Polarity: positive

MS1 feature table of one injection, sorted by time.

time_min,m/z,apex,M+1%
13.98,655.272,3.0e1,-
13.98,356.284,2.5e1,-
13.98,381.232,2.5e1,-
13.99,149.022,8.3e1,-
13.99,618.416,2.7e1,-
14.00,615.399,5.6e1,-
14.00,284.906,3.1e1,-
14.00,106.909,2.9e1,-
14.00,665.405,2.5e1,-
14.00,281.258,3.9e1,-
14.01,337.142,5.2e1,-
14.01,570.477,3.1e1,-
14.01,392.269,2.3e1,-
14.04,732.550,6.0e1,58
14.05,639.274,2.6e1,-
14.06,245.877,4.2e1,-
14.07,106.906,2.6e1,-
14.09,772.462,3.9e1,-
14.09,261.220,2.5e1,-
14.10,443.322,3.2e1,-
14.10,206.095,2.7e1,-
14.11,113.013,2.4e1,-
14.11,140.990,6.2e1,-
14.11,337.146,5.7e1,-
14.11,352.318,3.5e1,-
14.11,336.147,2.9e1,-
14.12,356.279,3.7e1,-
14.13,186.982,3.7e1,-
14.13,112.517,2.3e1,-
14.14,206.100,3.2e1,-
14.14,450.203,3.1e1,-
14.14,261.216,2.8e1,-
14.14,284.907,2.7e1,-
14.15,557.121,3.2e1,41
14.15,443.330,2.6e1,47
14.15,279.149,2.4e1,-
14.15,297.084,2.3e1,-
14.16,381.235,5.2e1,-
14.16,338.271,3.9e1,-
14.16,206.097,4.2e1,-
14.16,391.279,4.0e1,-
14.17,399.250,6.1e1,-
14.17,315.188,4.7e1,-
14.17,398.237,4.4e1,-
14.17,365.240,3.8e1,-
14.17,583.412,3.1e1,-
14.17,415.239,2.5e1,-
14.17,451.282,2.4e1,-
14.18,573.390,9.0e1,55
14.18,581.392,8.4e1,-
14.18,597.382,8.2e1,-
14.18,382.244,6.2e1,-
14.18,411.210,5.7e1,-
14.18,511.126,2.3e1,-
14.19,291.191,4.0e1,-
14.19,365.247,3.5e1,-
14.19,299.192,3.0e1,-
14.19,413.197,2.6e1,-
14.19,316.195,2.4e1,-
14.20,597.393,6.6e1,-
14.20,598.398,5.5e1,-
14.20,614.392,3.1e1,-
14.20,655.390,2.9e1,-
14.20,223.980,2.5e1,-
14.21,598.389,5.6e1,-
14.21,315.194,3.8e1,-
14.21,377.224,2.9e1,-
14.21,665.388,2.9e1,-
14.21,409.266,2.9e1,-
14.21,707.452,2.8e1,-
14.22,631.393,7.2e1,-
14.22,581.397,7.0e1,-
14.22,672.418,6.0e1,69
14.22,639.276,3.5e1,-
14.22,233.153,3.0e1,-
14.22,570.486,2.8e1,-
14.22,595.465,2.7e1,-
14.22,144.983,2.3e1,-
14.22,732.556,7.2e1,-
14.22,245.222,5.5e1,-
14.22,650.412,4.5e1,-
14.22,398.244,3.2e1,-
14.23,632.399,5.7e1,-
14.23,186.982,3.5e1,-
14.23,450.204,3.4e1,-
14.25,356.284,7.0e1,-
14.25,108.905,2.3e1,-
14.26,317.207,8.4e1,-
14.26,117.960,4.0e1,-
14.26,582.397,3.5e1,-
14.26,647.389,2.4e1,-
14.26,451.274,2.4e1,-
14.27,328.261,4.6e1,-
14.27,707.461,3.0e1,-
14.27,665.401,2.6e1,-
14.27,673.404,4.4e1,-
14.28,581.391,6.4e1,-
14.28,382.244,4.0e1,-
14.28,264.236,3.8e1,-
14.29,597.384,5.2e1,-
